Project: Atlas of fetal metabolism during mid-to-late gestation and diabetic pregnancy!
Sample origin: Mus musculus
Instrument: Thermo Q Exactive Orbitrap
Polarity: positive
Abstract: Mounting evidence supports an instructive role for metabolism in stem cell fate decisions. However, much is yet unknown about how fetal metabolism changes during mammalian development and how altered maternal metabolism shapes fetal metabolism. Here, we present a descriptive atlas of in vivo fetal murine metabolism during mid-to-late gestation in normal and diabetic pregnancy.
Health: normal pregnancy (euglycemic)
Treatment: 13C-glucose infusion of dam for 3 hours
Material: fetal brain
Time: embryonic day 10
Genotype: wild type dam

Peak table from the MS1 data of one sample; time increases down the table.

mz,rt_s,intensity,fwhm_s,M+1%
201.082,319,3.4e4,29,-
221.092,319,3.2e4,29,-
160.060,319,3.0e4,26,-
134.081,319,2.9e4,32,-
512.098,319,2.9e4,29,-
261.084,319,2.7e4,13,-
734.566,319,2.6e4,51,-
186.123,319,2.5e4,61,-
277.199,319,2.1e4,57,-
182.048,319,1.9e4,25,-
260.990,319,1.9e4,13,-
400.029,319,1.6e4,13,-
243.137,319,1.6e4,19,-
257.124,319,1.6e4,32,-
249.030,319,1.4e4,25,-
587.017,319,1.2e4,19,-
261.144,323,1.9e5,29,9
279.029,323,1.3e5,22,-
371.157,323,1.3e5,25,15
295.128,323,1.3e5,29,20
217.068,323,9.7e4,29,-
204.086,323,9.5e4,35,-
239.008,323,9.5e4,32,-
258.119,323,8.5e4,29,14
445.060,323,7.8e4,32,-
193.118,323,6.5e4,19,-
212.081,323,6.0e4,51,-
322.052,323,5.6e4,22,-
232.094,323,5.5e4,16,-
501.056,323,4.6e4,22,-
119.070,323,4.2e4,29,-
412.139,323,3.9e4,22,-
527.052,323,3.8e4,22,-
192.050,323,3.6e4,29,-
538.095,323,3.6e4,25,-
431.064,323,3.4e4,25,-
409.082,323,3.3e4,16,-
244.117,323,3.2e4,42,-
177.075,323,3.1e4,19,-
359.184,323,3.0e4,26,-
509.041,323,2.8e4,16,-
623.121,323,2.7e4,16,-
287.015,323,2.6e4,22,-
101.060,323,2.4e4,26,-
244.075,323,2.4e4,16,-
165.031,323,2.3e4,25,-
219.075,323,2.2e4,22,-
141.113,323,2.2e4,45,-
408.087,323,2.1e4,22,-
634.166,323,2.1e4,19,-
667.086,323,2.0e4,19,-
208.092,323,1.9e4,26,-
167.045,323,1.9e4,29,-
838.200,323,1.8e4,16,-
189.148,323,1.8e4,48,-
467.042,323,1.8e4,19,-
231.116,323,1.5e4,29,-
257.168,323,1.4e4,29,-
461.188,323,1.3e4,19,-
178.107,323,1.3e4,26,-
180.102,323,1.3e4,13,-
264.060,323,1.1e4,22,-
192.167,323,1.0e4,19,-
244.092,326,2.3e5,29,12
194.048,326,1.8e5,25,-
222.097,326,1.3e5,35,-
348.141,326,1.3e5,22,15
212.112,326,1.2e5,29,-
645.106,326,5.9e4,22,-
200.976,326,5.0e4,22,-
444.137,326,4.4e4,19,-
656.148,326,3.3e4,29,-
201.020,326,2.6e4,29,-
266.123,326,2.6e4,35,-
322.160,326,2.3e4,13,-
450.095,326,2.1e4,25,-
82.989,326,2.1e4,25,-
816.219,326,2.1e4,22,-
439.052,326,2.0e4,19,-
616.071,326,2.0e4,35,-
174.076,326,1.9e4,45,-
197.058,326,1.9e4,32,-
224.185,326,1.7e4,58,-
180.044,326,1.5e4,25,-
248.095,326,1.5e4,16,-
653.089,326,1.3e4,19,-
171.053,326,1.1e4,29,-
282.119,329,2.0e5,22,10
212.013,329,1.7e5,38,7
212.084,329,1.6e5,48,-
396.108,329,1.2e5,19,-
312.165,329,9.0e4,19,-
130.159,329,7.4e4,32,-
166.107,329,5.2e4,32,-
212.051,329,4.4e4,45,-
186.076,329,2.2e4,32,-
308.090,329,2.1e4,64,-
104.043,329,2.1e4,77,-
230.113,329,1.9e4,26,-
215.102,329,1.9e4,38,-
198.123,329,1.8e4,51,-
605.028,329,1.7e4,19,-
422.183,329,1.7e4,51,-
280.162,329,1.6e4,32,-
406.181,329,1.6e4,39,-
332.185,329,1.6e4,45,-
505.220,329,1.2e4,13,-
128.071,329,1.1e4,22,-
330.130,332,1.4e5,16,-
215.094,332,7.2e4,54,-
422.104,332,6.8e4,22,-
212.065,332,5.6e4,13,-
292.150,332,5.0e4,19,-
212.073,332,4.7e4,45,-
339.175,332,4.7e4,22,-
224.112,332,4.5e4,29,-
212.108,332,4.1e4,61,-
158.045,332,3.7e4,22,-
529.218,332,3.6e4,19,-
404.984,332,3.3e4,38,-
526.161,332,2.4e4,13,-
518.175,332,2.0e4,13,-
421.107,332,1.8e4,13,-
326.011,332,1.6e4,32,-
217.154,332,1.6e4,26,-
118.101,335,2.5e5,26,6
175.071,335,1.9e5,22,12
356.217,335,1.8e5,22,17
118.083,335,1.7e5,29,-
212.086,335,1.3e5,38,-
212.118,335,4.1e4,19,-
500.081,335,3.8e4,16,-
500.295,335,3.3e4,22,-
193.133,335,2.5e4,195,-
252.144,335,2.4e4,57,-
196.097,335,2.2e4,26,-
238.074,335,2.1e4,19,-
306.190,335,2.0e4,13,-
212.070,335,2.0e4,45,-
430.254,335,1.9e4,16,-
104.083,335,1.7e4,16,-
222.108,335,1.5e4,16,-
171.138,335,1.5e4,22,-
245.076,335,1.3e4,19,-
786.597,335,1.2e4,19,-
199.169,335,1.2e4,45,-
378.132,338,2.0e5,29,19
352.170,338,1.5e5,16,-
212.130,338,1.5e5,32,9
272.089,338,1.1e5,16,-
269.135,338,7.8e4,13,-
616.175,338,6.9e4,97,-
235.092,338,6.3e4,26,-
341.173,338,6.1e4,22,-
282.083,338,5.4e4,29,-
267.058,338,5.2e4,29,-
212.053,338,5.0e4,38,-
206.138,338,4.7e4,29,-
212.077,338,3.3e4,54,-
100.040,338,2.6e4,19,-
338.155,338,2.5e4,13,-
196.063,338,2.5e4,19,-
235.164,338,2.4e4,13,-
252.118,338,2.2e4,16,-
277.085,338,2.1e4,19,-
197.053,338,2.1e4,19,-
187.071,338,2.1e4,16,-
244.111,338,2.1e4,19,-
209.201,338,1.6e4,32,-
439.210,338,1.0e4,19,-
212.061,342,1.8e5,45,-
118.091,342,1.6e5,32,-
212.178,342,1.6e5,32,-
194.102,342,1.6e5,26,-
155.010,342,1.3e5,29,-
70.066,342,1.2e5,10,-
257.074,342,9.5e4,26,-
172.037,342,7.0e4,22,-
733.253,342,4.2e4,26,47
216.123,342,3.8e4,32,-
273.048,342,3.3e4,19,-
167.090,342,3.3e4,54,-
246.133,342,3.2e4,35,-
176.992,342,2.8e4,29,-
84.081,342,2.4e4,35,-
255.120,342,2.3e4,19,-
244.079,342,2.2e4,42,-
177.087,342,1.8e4,22,-
104.059,342,1.7e4,26,-
151.112,342,1.6e4,22,-
224.128,342,1.5e4,48,-
238.107,342,1.4e4,45,-
162.050,345,2.5e4,16,-
127.050,345,2.4e4,19,-
290.134,345,1.9e4,13,-
226.107,345,1.5e4,45,-
267.119,348,1.2e5,19,-
350.155,348,7.7e4,16,-
270.073,348,5.9e4,19,-
400.114,348,4.4e4,26,-
166.072,348,3.9e4,29,-
174.038,348,3.3e4,26,-
103.051,348,2.6e4,19,-
384.178,348,2.2e4,22,-
173.092,351,2.4e5,35,-
117.107,351,1.4e5,32,-
286.175,351,9.7e4,35,-
212.010,351,8.6e4,19,-
445.164,351,4.1e4,58,-
337.160,351,3.6e4,22,-
786.160,351,3.3e4,22,-
227.138,351,1.8e4,51,-
434.333,351,1.7e4,64,-
116.077,355,1.8e5,38,-
354.201,355,1.5e5,32,23
160.034,355,1.0e5,29,-
309.147,355,7.7e4,29,-
136.021,355,5.6e4,189,-
498.279,355,3.9e4,26,-
371.121,355,2.8e4,16,-
381.179,355,2.5e4,19,-
290.268,355,1.8e4,57,-
99.056,355,1.8e4,38,-
154.026,358,7.8e4,22,-
731.237,358,7.1e4,22,57
253.115,358,5.8e4,22,-
244.129,358,4.3e4,35,-
416.027,358,3.6e4,22,-
343.233,358,3.3e4,16,-
245.124,358,3.1e4,22,-
397.341,358,2.8e4,10,-
212.115,358,2.8e4,32,-
365.206,358,2.5e4,58,-
434.038,358,2.0e4,16,-
70.059,358,2.0e4,13,-
171.099,358,1.9e4,29,-
116.079,361,2.5e5,22,-
250.050,361,2.1e5,58,10
119.049,361,4.0e4,26,-
306.080,361,3.3e4,13,-
288.202,361,3.3e4,13,-
211.105,361,3.1e4,19,-
231.170,361,2.7e4,16,-
174.095,361,2.1e4,26,-
133.079,361,1.8e4,61,-
248.123,364,1.7e5,25,-
226.045,364,9.2e4,26,-
284.098,364,5.4e4,35,-
229.154,364,4.1e4,16,-
182.053,364,3.6e4,19,-
209.068,364,3.5e4,68,-
260.196,364,2.6e4,38,-
387.141,364,2.5e4,16,-
146.081,367,2.1e5,23,-
143.081,367,1.8e5,26,-
116.097,367,6.5e4,19,-
157.097,367,6.4e4,39,-
182.015,367,4.0e4,26,-
121.088,367,3.7e4,29,-
162.146,367,3.3e4,23,-
115.050,371,1.8e5,29,-
161.092,371,1.7e5,23,-
204.063,371,9.0e4,23,-
219.133,371,8.2e4,38,-
160.160,371,5.9e4,26,-
297.144,371,5.6e4,26,-
147.044,371,5.3e4,29,-
102.092,371,3.9e4,29,-
123.044,371,3.7e4,32,-
162.123,374,1.4e5,26,-
254.123,374,1.2e5,26,-
161.130,374,1.1e5,26,-
160.124,374,9.7e4,19,-
279.100,374,9.1e4,19,-
198.089,374,8.5e4,23,-
350.101,374,8.4e4,23,-
117.077,374,7.8e4,35,-
272.079,374,7.4e4,32,-
155.154,374,7.0e4,29,-
160.146,374,6.0e4,19,-
155.043,374,5.3e4,19,-
160.151,374,5.1e4,16,-
371.112,374,4.0e4,16,-
182.056,374,3.7e4,19,-
170.117,374,3.3e4,39,-
220.037,374,3.2e4,19,-
372.083,374,2.9e4,16,-
201.123,377,1.3e5,23,-
353.154,377,9.0e4,23,-
163.092,377,8.7e4,26,-
393.168,377,5.5e4,32,-
213.063,377,5.1e4,26,-
182.145,377,3.6e4,29,-
91.286,377,3.3e4,19,-
97.992,377,3.1e4,68,-
122.045,377,2.7e4,23,-
162.098,380,1.9e5,23,-
203.139,380,1.9e5,23,-
160.128,380,1.6e5,13,-
188.035,380,1.4e5,20,-
162.095,380,1.3e5,19,-
160.105,380,7.7e4,26,-
203.102,380,5.2e4,29,-
89.108,380,3.8e4,46,-
224.113,380,3.2e4,17,-
171.089,380,3.0e4,55,-
617.178,380,2.9e4,99,-
332.185,380,2.9e4,23,-
141.113,380,2.5e4,30,-
162.081,383,1.4e5,26,-
160.189,383,1.3e5,26,-
364.116,383,8.3e4,20,-
471.161,383,7.8e4,26,-
175.133,383,3.7e4,13,-
154.044,383,3.6e4,192,-
175.046,383,3.6e4,13,-
233.063,383,3.4e4,23,-
419.165,383,3.4e4,20,-
116.143,383,2.7e4,29,-
104.082,383,2.3e4,29,-
385.128,387,2.0e5,23,30
160.081,387,1.4e5,29,-
247.128,387,1.3e5,20,-
203.052,387,1.3e5,23,-
212.130,387,1.2e5,29,-
276.047,387,1.0e5,27,-
123.040,387,5.8e4,74,-
596.215,387,4.1e4,13,-
144.102,387,4.0e4,32,-
237.196,387,3.4e4,269,-
236.149,387,3.1e4,17,-
212.074,387,2.8e4,36,-
112.076,387,2.8e4,20,-
104.043,387,2.8e4,20,-
104.060,387,2.8e4,20,-
158.117,387,2.7e4,48,-
416.027,387,1.5e4,17,-
212.062,390,1.4e5,33,-
341.155,390,8.6e4,23,-
139.018,390,8.0e4,49,-
86.061,390,5.9e4,42,-
146.165,390,4.4e4,49,-
175.083,390,3.7e4,16,-
298.096,390,2.6e4,42,-
197.078,390,2.6e4,13,-
209.073,390,2.3e4,13,-
193.133,390,2.0e4,29,-
74.097,390,1.9e4,32,-
270.119,390,1.9e4,13,-
266.123,390,1.8e4,20,-
156.102,390,1.7e4,29,-
201.112,390,1.7e4,13,-
315.158,393,2.3e5,33,13
342.201,393,4.9e4,17,-
104.059,393,2.7e4,26,-
128.045,393,2.4e4,26,-
212.118,393,2.2e4,26,-
396.915,393,1.8e4,20,-
117.070,393,1.3e4,23,-
192.123,397,9.5e4,23,-
269.039,397,8.0e4,19,-
175.097,397,3.4e4,20,-
157.086,397,2.8e4,19,-
344.090,397,2.7e4,16,-
382.199,397,2.0e4,17,-
223.096,397,1.2e4,29,-
202.071,400,2.0e5,19,23
229.118,400,1.6e5,42,-
212.178,400,1.6e5,16,-
256.165,400,1.2e5,64,12
211.088,400,1.2e5,13,-
193.094,400,8.3e4,55,-
406.131,400,7.0e4,13,-
718.021,400,6.4e4,26,-
286.114,400,6.0e4,19,-
204.098,400,5.2e4,19,-
716.023,400,4.9e4,29,-
292.035,400,3.9e4,13,-
230.113,400,3.7e4,23,-
225.071,400,3.6e4,19,-
262.128,400,3.2e4,19,-
244.118,400,3.1e4,35,-
275.134,400,3.0e4,13,-
334.139,400,2.9e4,16,-
246.133,400,2.8e4,29,-
286.139,400,2.5e4,23,-
669.179,400,2.1e4,26,-
104.073,400,2.1e4,26,-
291.021,400,1.7e4,13,-
163.071,400,1.7e4,19,-
352.101,400,1.7e4,19,-
150.076,400,1.7e4,23,-
186.076,400,1.4e4,19,-
236.112,400,1.3e4,19,-
189.106,403,2.4e5,19,-
76.040,403,2.1e5,19,-
322.106,403,2.1e5,16,-
199.036,403,1.9e5,16,-
148.097,403,1.6e5,49,-
384.149,403,1.4e5,19,-
